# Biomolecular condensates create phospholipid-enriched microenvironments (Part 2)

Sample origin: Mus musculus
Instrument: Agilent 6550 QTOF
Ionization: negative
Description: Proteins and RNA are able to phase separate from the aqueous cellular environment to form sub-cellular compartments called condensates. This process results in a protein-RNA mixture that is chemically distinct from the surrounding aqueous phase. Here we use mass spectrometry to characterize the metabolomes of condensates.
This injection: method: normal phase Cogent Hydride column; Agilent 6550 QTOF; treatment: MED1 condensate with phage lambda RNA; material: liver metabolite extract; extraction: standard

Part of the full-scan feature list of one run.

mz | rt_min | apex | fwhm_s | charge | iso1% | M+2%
657.335 | 22.94 | 1.4e4 | 56 | 2 | 90 | -
366.391 | 22.94 | 1.1e4 | 34 | - | - | -
493.369 | 22.94 | 1.0e4 | 30 | - | - | -
615.850 | 22.94 | 1.0e4 | 49 | - | - | -
635.837 | 22.94 | 9.6e3 | 22 | - | - | -
500.376 | 22.94 | 9.3e3 | 31 | - | - | -
517.857 | 22.94 | 9.2e3 | 24 | - | - | -
602.869 | 22.95 | 5.0e4 | 124 | 1 | 53 | -
590.853 | 22.95 | 4.9e4 | 129 | 1 | 40 | 26
248.939 | 22.95 | 3.3e4 | 123 | - | - | -
275.936 | 22.95 | 2.9e4 | 124 | - | - | -
376.910 | 22.95 | 2.7e4 | 118 | 1 | 37 | -
706.843 | 22.95 | 2.5e4 | 100 | - | - | -
311.903 | 22.95 | 2.4e4 | 110 | - | - | -
381.977 | 22.95 | 1.9e4 | 98 | - | - | -
395.870 | 22.95 | 1.8e4 | 38 | - | - | -
708.835 | 22.95 | 1.7e4 | 76 | - | - | -
438.882 | 22.95 | 1.6e4 | 81 | - | - | -
554.360 | 22.95 | 1.2e4 | 46 | - | - | -
90.986 | 22.95 | 1.1e4 | 77 | - | - | -
513.901 | 22.95 | 1.0e4 | 15 | - | - | -
596.344 | 22.95 | 1.0e4 | 35 | - | - | -
470.367 | 22.95 | 9.7e3 | 25 | - | - | -
467.908 | 22.95 | 8.5e3 | 23 | - | - | -
448.388 | 22.95 | 8.5e3 | 19 | - | - | -
390.934 | 22.95 | 7.9e3 | 6 | - | - | -
568.856 | 22.95 | 7.8e3 | 19 | - | - | -
710.323 | 22.95 | 7.5e3 | 11 | - | - | -
331.961 | 22.95 | 6.5e3 | 7 | - | - | -
499.376 | 22.95 | 6.3e3 | 8 | - | - | -
365.930 | 22.97 | 3.7e4 | 150 | - | - | -
466.870 | 22.97 | 2.5e4 | 89 | - | - | -
576.873 | 22.97 | 2.1e4 | 94 | - | - | -
600.874 | 22.97 | 1.6e4 | 83 | - | - | -
605.348 | 22.97 | 1.6e4 | 63 | - | - | -
575.874 | 22.97 | 1.5e4 | 80 | - | - | -
418.878 | 22.97 | 1.5e4 | 65 | 2 | 63 | -
531.860 | 22.97 | 1.4e4 | 59 | - | - | -
679.847 | 22.97 | 1.3e4 | 74 | - | - | -
615.886 | 22.97 | 1.2e4 | 56 | - | - | -
530.871 | 22.97 | 1.1e4 | 34 | - | - | -
398.865 | 22.97 | 1.0e4 | 38 | - | - | -
470.866 | 22.97 | 9.9e3 | 11 | - | - | -
513.909 | 22.97 | 9.7e3 | 51 | - | - | -
571.849 | 22.97 | 9.4e3 | 12 | - | - | -
916.785 | 22.97 | 8.0e3 | 14 | - | - | -
636.836 | 22.97 | 7.8e3 | 12 | - | - | -
378.913 | 22.99 | 4.4e4 | 161 | - | - | -
664.838 | 22.99 | 2.2e4 | 82 | - | - | -
509.879 | 22.99 | 1.8e4 | 98 | - | - | -
710.836 | 22.99 | 1.7e4 | 79 | 1 | 52 | -
419.920 | 22.99 | 1.5e4 | 94 | - | - | -
768.812 | 22.99 | 1.5e4 | 75 | - | - | -
646.830 | 22.99 | 1.4e4 | 63 | - | - | -
751.802 | 22.99 | 1.3e4 | 68 | - | - | -
616.879 | 22.99 | 1.3e4 | 76 | - | - | -
650.825 | 22.99 | 1.3e4 | 64 | - | - | -
612.855 | 22.99 | 1.3e4 | 75 | - | - | -
354.909 | 22.99 | 9.9e3 | 48 | - | - | -
658.336 | 22.99 | 8.5e3 | 24 | 2 | 94 | -
434.391 | 22.99 | 8.1e3 | 24 | - | - | -
592.349 | 22.99 | 8.1e3 | 13 | - | - | -
540.362 | 22.99 | 8.0e3 | 15 | - | - | -
723.848 | 22.99 | 7.3e3 | 10 | - | - | -
442.872 | 23.00 | 5.1e4 | 131 | - | - | -
586.860 | 23.00 | 5.1e4 | 127 | - | - | -
561.861 | 23.00 | 4.6e4 | 145 | - | - | -
173.958 | 23.00 | 4.3e4 | 275 | - | - | -
545.848 | 23.00 | 3.8e4 | 128 | - | - | -
407.940 | 23.00 | 3.2e4 | 131 | - | - | -
303.929 | 23.00 | 3.1e4 | 158 | - | - | -
187.974 | 23.00 | 3.0e4 | 143 | - | - | -
285.989 | 23.00 | 2.6e4 | 91 | - | - | -
553.361 | 23.00 | 1.9e4 | 70 | - | - | -
488.876 | 23.00 | 1.6e4 | 76 | - | - | -
544.356 | 23.00 | 1.5e4 | 70 | - | - | -
663.839 | 23.00 | 1.3e4 | 73 | 2 | 69 | -
96.977 | 23.00 | 1.2e4 | 74 | - | - | -
414.878 | 23.00 | 1.2e4 | 58 | - | - | -
673.824 | 23.00 | 1.0e4 | 36 | - | - | -
717.827 | 23.00 | 9.5e3 | 62 | - | - | -
716.828 | 23.00 | 8.1e3 | 18 | - | - | -
646.873 | 23.00 | 7.9e3 | 26 | - | - | -
469.867 | 23.00 | 7.8e3 | 16 | - | - | -
619.872 | 23.00 | 7.6e3 | 20 | - | - | -
491.045 | 23.00 | 6.8e3 | 8 | - | - | -
469.899 | 23.00 | 6.7e3 | 5 | - | - | -
687.319 | 23.00 | 6.6e3 | 11 | 2 | 112 | -
665.835 | 23.02 | 4.1e4 | 117 | - | - | -
648.823 | 23.02 | 3.9e4 | 121 | - | - | -
796.803 | 23.02 | 3.3e4 | 113 | - | - | -
366.928 | 23.02 | 2.6e4 | 114 | - | - | -
306.962 | 23.02 | 2.4e4 | 115 | - | - | -
304.927 | 23.02 | 2.4e4 | 134 | - | - | -
604.861 | 23.02 | 2.4e4 | 97 | - | - | -
277.932 | 23.02 | 1.9e4 | 105 | - | - | -
510.878 | 23.02 | 1.9e4 | 99 | - | - | -
707.840 | 23.02 | 1.6e4 | 82 | - | - | -
407.903 | 23.02 | 1.5e4 | 96 | - | - | -
814.810 | 23.02 | 1.3e4 | 73 | - | - | -
